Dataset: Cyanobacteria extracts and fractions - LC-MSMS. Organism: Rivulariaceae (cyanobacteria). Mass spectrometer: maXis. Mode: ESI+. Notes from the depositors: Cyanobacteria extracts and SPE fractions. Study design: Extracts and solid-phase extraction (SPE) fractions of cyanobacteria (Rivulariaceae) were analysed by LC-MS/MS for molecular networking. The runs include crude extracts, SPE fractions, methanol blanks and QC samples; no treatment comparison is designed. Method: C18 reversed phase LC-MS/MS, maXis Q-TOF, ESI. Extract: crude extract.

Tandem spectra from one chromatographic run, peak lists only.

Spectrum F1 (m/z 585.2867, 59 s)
143.006|1
169.023|1
217.037|1
229.042|1
267.106|1
275.061|7
277.076|12
278.085|1
331.175|1
333.194|1
345.100|1
347.148|1
487.207|2
493.234|1
515.208|2
558.016|1
582.319|2
582.821|1
585.287|100

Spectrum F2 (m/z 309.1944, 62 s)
79.017|6
91.022|4
103.020|5
105.039|100
106.044|7
109.070|32
110.074|4
117.039|4
133.074|3
135.051|3
145.077|3
147.092|3
161.070|3
161.110|4
173.107|3
179.082|3
185.086|18
203.098|4
273.174|3
290.160|3
307.168|78
309.191|3

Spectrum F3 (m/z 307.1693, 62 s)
79.020|7
93.036|4
95.051|3
103.022|3
105.039|95
106.044|9
107.055|3
109.070|13
113.033|3
128.036|3
131.061|4
133.075|5
145.075|7
157.075|7
162.110|3
175.088|3
185.085|18
200.107|3
203.098|3
273.163|3
305.127|4
307.167|100

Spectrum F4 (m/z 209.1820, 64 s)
69.008|13
77.003|4
84.925|6
102.938|4
121.000|3
130.974|6
139.096|87
140.100|9
141.000|3
150.029|4
171.881|4
194.967|3
209.182|100

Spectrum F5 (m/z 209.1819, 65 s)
69.007|13
74.895|4
84.926|12
139.097|100
160.987|4
209.182|75

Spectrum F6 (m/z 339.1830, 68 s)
91.022|31
121.073|32
131.059|22
133.038|26
135.055|19
143.060|19
145.073|32
147.057|23
154.096|23
176.054|30
177.064|20
181.055|29
190.052|32
218.949|19
231.074|21
247.109|24
249.011|19
249.095|20
259.978|100
260.966|22
261.978|64
339.182|34

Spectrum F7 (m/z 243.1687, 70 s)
79.018|2
103.022|13
105.039|100
106.042|3
135.055|2
139.097|6
173.084|21
243.168|65

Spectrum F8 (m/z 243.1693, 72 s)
79.019|7
103.024|10
105.039|100
106.042|11
139.096|7
173.085|15
243.169|66

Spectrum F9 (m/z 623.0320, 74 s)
269.923|5
289.930|6
331.943|10
351.950|7
393.963|19
395.960|4
413.971|12
415.967|13
455.983|17
457.979|6
475.989|18
477.986|32
478.983|4
540.005|91
541.008|10
558.016|29
623.032|100

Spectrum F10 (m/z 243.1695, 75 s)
69.006|3
79.020|8
84.925|4
95.017|4
103.021|6
105.016|3
105.039|100
106.043|20
129.042|3
130.974|4
131.060|4
139.096|6
148.985|3
157.079|4
172.990|3
173.083|13
195.171|4
243.169|75

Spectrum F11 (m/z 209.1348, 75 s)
77.003|8
79.020|9
81.036|12
84.925|36
90.871|6
91.021|45
93.037|12
95.017|14
95.053|10
105.013|6
105.038|37
107.056|12
109.034|100
109.071|9
117.042|10
123.052|12
130.049|6
130.972|7
133.073|11
135.053|18
143.059|8
148.989|9

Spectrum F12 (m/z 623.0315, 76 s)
289.931|6
290.915|4
329.945|3
331.943|10
351.950|7
353.947|4
393.963|20
413.971|12
415.966|11
455.983|18
457.978|5
475.989|18
477.985|32
540.004|84
541.006|9
558.015|27
623.032|100

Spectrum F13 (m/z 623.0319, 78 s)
289.932|4
331.944|8
351.952|5
353.948|4
393.962|15
413.970|8
415.966|10
455.983|14
475.988|14
477.986|29
478.986|4
540.004|73
541.007|8
558.015|23
623.031|100

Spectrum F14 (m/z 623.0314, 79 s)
289.928|5
331.942|7
351.951|5
393.964|16
413.970|9
415.966|9
455.983|15
457.979|4
475.990|16
477.985|29
540.004|81
541.006|7
558.016|25
623.031|100

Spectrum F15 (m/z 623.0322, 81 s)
289.929|7
331.944|9
351.951|7
353.947|4
393.964|20
413.969|12
415.966|12
455.984|17
457.979|6
475.990|18
477.985|32
478.983|4
540.004|80
541.008|11
558.015|28
623.032|100

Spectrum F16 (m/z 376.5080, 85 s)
107.055|67
130.973|92
131.058|39
147.095|46
148.987|100
150.988|42
160.049|39
161.106|35
165.067|43
173.107|35
177.065|79
178.067|37
189.071|40
192.043|39
259.096|58
272.048|35
282.974|46
290.113|44
314.218|45
317.129|38
345.083|36
374.186|46

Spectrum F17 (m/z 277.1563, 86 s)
79.020|5
84.925|3
91.022|2
103.022|6
105.039|100
106.042|10
131.061|2
173.085|13
277.156|54

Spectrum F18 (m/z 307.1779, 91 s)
81.034|8
91.021|7
93.039|6
105.037|9
107.017|3
109.036|18
109.071|100
110.072|10
119.057|7
127.085|6
130.977|4
133.073|4
137.032|10
137.069|8
143.061|5
147.052|7
148.092|4
151.044|4
151.087|4
233.101|4
290.199|10
291.204|8

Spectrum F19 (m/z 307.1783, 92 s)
81.036|10
83.050|6
84.925|12
85.066|4
107.056|9
109.034|29
109.071|100
110.074|13
127.085|5
129.042|4
131.059|4
136.047|5
137.032|20
145.071|4
151.049|5
157.074|5
165.001|5
175.053|5
261.090|5
290.201|11
291.198|6
305.117|6

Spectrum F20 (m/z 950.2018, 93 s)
326.047|3
329.163|100
330.165|24
331.169|6
622.026|5
644.009|30
645.016|4

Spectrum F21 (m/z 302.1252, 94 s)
83.053|11
105.041|10
107.055|9
119.057|8
130.974|100
131.060|8
145.074|9
148.987|47
149.071|9
156.013|21
159.091|12
161.074|9
167.001|27
176.984|8
191.001|32
203.003|21
209.015|12
217.019|11
221.016|9
226.883|10
233.015|14
293.041|63

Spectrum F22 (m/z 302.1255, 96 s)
112.959|9
118.988|11
119.057|11
130.973|100
133.074|8
145.076|9
148.987|88
156.012|37
158.971|17
167.000|41
170.973|10
176.985|19
191.001|45
203.003|26
209.012|8
217.021|14
221.016|13
227.003|12
233.015|21
241.132|8
251.025|9
293.041|56

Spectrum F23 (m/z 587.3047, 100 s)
275.064|11
277.077|8
351.951|8
397.189|5
398.109|4
475.990|6
558.015|13
587.302|100

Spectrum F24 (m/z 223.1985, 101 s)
71.047|2
83.025|20
97.936|2
125.087|2
142.054|2
153.114|76
154.116|7
176.957|2
223.199|100

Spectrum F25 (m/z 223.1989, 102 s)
83.025|32
84.924|2
91.018|2
104.971|2
137.989|2
153.114|77
154.117|9
208.995|2
223.199|100

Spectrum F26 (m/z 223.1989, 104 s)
83.026|27
84.029|2
153.114|82
154.117|4
158.945|2
223.199|100

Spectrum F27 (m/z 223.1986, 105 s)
83.026|35
97.937|3
121.037|2
153.114|97
154.118|5
158.945|3
207.012|2
208.991|3
223.198|100

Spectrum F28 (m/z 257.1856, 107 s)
79.020|5
83.026|3
103.023|7
105.039|100
106.042|5
110.052|3
148.987|2
151.097|2
153.114|9
187.101|19
257.186|98

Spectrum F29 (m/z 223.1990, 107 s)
79.020|3
83.026|20
91.020|3
97.935|4
135.085|4
153.114|76
154.117|7
158.946|3
163.065|3
170.945|3
180.972|3
190.977|3
223.199|100

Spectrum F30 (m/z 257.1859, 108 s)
79.019|5
83.025|2
103.022|4
105.039|86
106.042|4
130.975|2
153.115|8
187.102|19
188.106|2
257.186|100

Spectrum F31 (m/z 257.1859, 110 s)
79.019|4
83.026|3
103.023|10
105.039|98
106.042|7
153.114|13
187.102|26
188.105|3
257.186|100

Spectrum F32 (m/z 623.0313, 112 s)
289.931|5
331.943|9
351.950|6
393.964|16
413.970|11
415.966|11
455.982|16
457.978|4
475.988|16
477.986|30
540.004|79
541.006|8
558.014|26
623.032|100

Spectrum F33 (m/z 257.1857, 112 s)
79.019|5
83.025|2
96.035|3
103.022|5
105.039|83
106.043|5
130.972|2
153.114|11
187.102|31
188.103|2
257.186|100

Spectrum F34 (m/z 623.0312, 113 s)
269.922|4
289.930|5
291.925|4
329.947|4
331.943|10
351.952|7
353.948|4
373.955|4
393.963|17
395.960|4
413.970|12
415.966|12
455.982|17
457.978|6
475.989|19
477.984|32
540.003|84
541.006|10
558.015|28
623.031|100

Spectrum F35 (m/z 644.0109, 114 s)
237.065|5
329.063|7
350.888|6
413.203|12
602.022|14
605.286|6
622.033|7
644.012|100

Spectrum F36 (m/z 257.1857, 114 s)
79.020|2
83.028|2
103.025|5
105.039|98
106.042|7
130.977|4
153.115|9
158.903|4
166.125|3
166.996|3
169.077|2
176.915|2
187.103|22
188.104|3
257.187|100

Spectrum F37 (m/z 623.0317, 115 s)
289.931|6
331.943|10
351.949|6
393.963|17
413.969|10
415.966|11
455.982|17
457.978|5
475.989|18
477.985|33
478.983|4
540.003|85
541.006|11
558.015|27
559.017|4
623.032|100

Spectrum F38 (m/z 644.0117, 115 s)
220.920|6
355.063|5
413.207|18
484.219|6
602.022|20
622.020|11
644.011|100

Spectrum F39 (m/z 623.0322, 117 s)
269.923|4
289.930|6
290.914|4
291.926|4
331.943|11
351.950|7
373.955|5
393.964|19
395.961|4
413.970|11
415.966|12
455.982|17
457.977|5
475.990|20
477.985|32
540.004|84
541.006|10
558.016|28
623.032|100

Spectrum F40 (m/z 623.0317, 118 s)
269.922|4
289.931|6
331.942|9
351.950|8
353.945|4
393.962|18
395.958|4
413.971|13
415.965|12
455.982|16
457.979|6
475.989|17
477.985|31
478.985|4
540.003|87
541.006|10
558.015|32
623.032|100

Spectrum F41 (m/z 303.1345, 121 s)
83.051|12
109.037|8
116.957|7
130.974|100
131.060|8
135.091|9
148.988|68
156.012|28
158.970|11
159.096|9
165.072|9
167.000|28
170.976|9
172.991|13
191.000|26
203.004|25
217.020|10
227.005|12
233.017|16
251.026|9
293.040|77
301.161|11

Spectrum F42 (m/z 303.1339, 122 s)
83.051|11
112.960|12
130.974|100
142.976|6
145.074|7
147.091|8
148.987|78
156.012|45
158.972|10
165.066|6
166.999|29
172.989|9
176.985|11
191.001|36
203.003|27
215.004|7
217.021|14
221.017|8
233.017|21
251.026|9
253.088|8
293.041|60

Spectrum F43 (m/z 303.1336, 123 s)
83.052|9
130.974|100
140.959|9
147.005|19
148.986|55
156.011|42
158.971|11
159.089|11
166.999|37
172.989|23
176.983|11
191.002|22
200.987|9
203.004|25
209.015|10
217.021|23
221.018|16
227.002|12
233.015|16
245.016|13
251.030|14
293.041|59

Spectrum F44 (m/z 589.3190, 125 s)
237.011|3
265.139|3
275.056|8
277.077|10
365.147|4
377.266|3
494.712|3
504.154|3
558.021|8
586.050|3
589.317|100

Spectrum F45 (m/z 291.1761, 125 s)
79.019|5
95.055|3
96.036|3
98.951|3
103.025|3
105.039|92
106.042|6
119.056|3
123.050|2
131.059|4
143.059|2
174.878|2
187.101|12
188.106|3
273.995|2
291.172|100

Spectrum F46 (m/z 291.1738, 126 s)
79.020|3
103.023|6
105.039|93
106.042|5
117.039|2
119.056|2
187.102|17
200.111|3
291.172|100

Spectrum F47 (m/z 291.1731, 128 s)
79.019|5
103.023|4
105.039|100
106.042|7
187.102|15
291.172|98

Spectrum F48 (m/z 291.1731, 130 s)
79.021|4
103.023|8
105.039|100
106.043|8
107.018|2
143.061|2
145.076|2
187.101|10
200.109|5
291.172|99

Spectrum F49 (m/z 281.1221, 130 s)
143.081|6
145.077|3
148.999|2
159.090|2
171.983|3
249.093|60
281.122|100

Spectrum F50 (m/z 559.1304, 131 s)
95.052|5
130.061|5
138.031|6
145.076|8
149.071|6
175.088|6
199.090|6
206.067|6
225.045|5
249.101|6
251.102|6
269.117|6
273.172|14
283.069|5
358.161|5
375.087|5
510.205|6
559.128|100

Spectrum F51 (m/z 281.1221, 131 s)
91.021|2
95.019|3
107.053|2
123.052|2
130.975|1
131.058|3
139.052|2
143.082|3
144.082|2
148.997|2
157.075|2
165.047|2
166.978|2
185.095|3
208.079|2
223.032|2
249.094|66
250.097|9
266.094|2
281.122|100

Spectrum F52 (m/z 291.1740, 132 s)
79.020|7
91.023|6
103.022|7
105.039|95
106.042|10
107.018|8
119.057|18
133.074|5
135.053|5
145.075|6
155.063|5
157.074|9
161.036|4
167.082|5
169.073|5
173.073|4
175.086|6
187.099|13
188.105|5
191.122|19
233.139|5
291.171|100

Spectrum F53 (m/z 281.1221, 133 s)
84.923|2
91.021|3
95.016|2
107.057|2
123.052|5
131.060|2
143.081|10
151.095|2
157.080|3
185.097|2
210.027|6
210.106|2
223.111|2
249.093|66
250.097|10
251.109|2
281.122|100

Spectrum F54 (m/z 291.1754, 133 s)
77.002|5
91.021|5
103.021|11
105.039|100
121.073|5
132.064|5
147.053|6
147.094|6
156.078|7
157.075|12
159.090|6
169.074|6
185.095|5
187.102|13
188.107|5
189.081|7
197.113|5
219.038|6
229.115|10
233.135|6
251.113|8
291.173|76

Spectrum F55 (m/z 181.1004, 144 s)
77.002|9
79.019|19
91.022|43
93.037|40
95.016|10
95.053|24
97.938|8
105.040|52
107.055|100
117.040|14
119.057|24
120.061|9
121.035|26
121.072|56
130.049|13
135.090|88
136.095|7
139.048|13
145.076|27
163.087|60
164.092|8
181.101|41

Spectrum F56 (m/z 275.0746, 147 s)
83.051|10
84.045|4
84.925|7
95.052|5
98.065|7
105.038|9
122.052|4
129.041|4
132.023|4
141.043|5
144.064|5
152.994|4
156.074|4
158.905|4
168.151|38
169.076|4
175.092|4
197.111|5
210.069|4
210.932|5
214.161|100
215.166|19

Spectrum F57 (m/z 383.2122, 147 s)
129.038|3
165.063|4
182.027|12
185.071|3
188.898|4
190.928|4
191.088|5
194.060|3
203.086|100
204.088|7
221.096|17
222.099|5
224.927|4
230.085|4
250.096|9
251.098|4
295.187|4
301.075|4
313.188|5
340.184|6
354.109|3
381.213|7

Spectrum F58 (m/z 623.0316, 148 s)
289.931|5
331.943|8
351.950|6
393.964|16
413.970|11
415.965|12
455.983|14
457.975|4
475.989|15
477.986|30
540.003|84
541.007|9
558.014|25
623.031|100

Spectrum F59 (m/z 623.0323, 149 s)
287.934|4
289.929|6
331.943|10
351.950|7
353.947|4
393.964|18
395.960|4
413.971|11
415.965|11
455.983|16
457.978|5
475.989|18
477.985|32
478.984|4
540.004|90
541.006|10
558.016|28
559.017|4
623.032|100

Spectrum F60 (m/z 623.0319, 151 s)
289.930|6
290.915|4
331.943|9
351.951|7
353.947|4
373.954|4
393.963|20
395.958|4
413.971|13
415.966|10
455.982|18
457.979|5
475.991|19
477.985|34
540.004|80
541.007|9
558.015|26
623.032|100

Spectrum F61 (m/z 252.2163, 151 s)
67.017|10
77.002|7
79.017|17
80.022|4
81.036|7
84.048|11
84.925|7
91.021|19
93.036|8
95.053|8
105.040|21
107.054|8
109.071|5
110.064|5
119.058|11
120.061|4
133.074|5
141.045|4
147.091|8
192.115|5
234.204|43
252.216|100

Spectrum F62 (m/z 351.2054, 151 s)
67.015|6
106.038|5
107.020|7
129.045|6
133.072|7
143.060|14
163.009|5
183.094|6
197.110|5
217.028|5
229.144|5
232.118|5
247.029|4
247.915|5
274.152|5
297.981|6
341.160|4
349.191|11
351.204|100

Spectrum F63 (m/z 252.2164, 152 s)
65.001|3
67.017|11
77.003|3
79.019|34
81.034|18
84.047|18
91.021|43
93.037|22
95.015|6
95.053|9
102.061|3
105.039|31
107.053|5
117.040|4
119.057|15
124.085|10
131.057|5
133.074|8
147.090|7
234.206|32
235.209|4
252.216|100
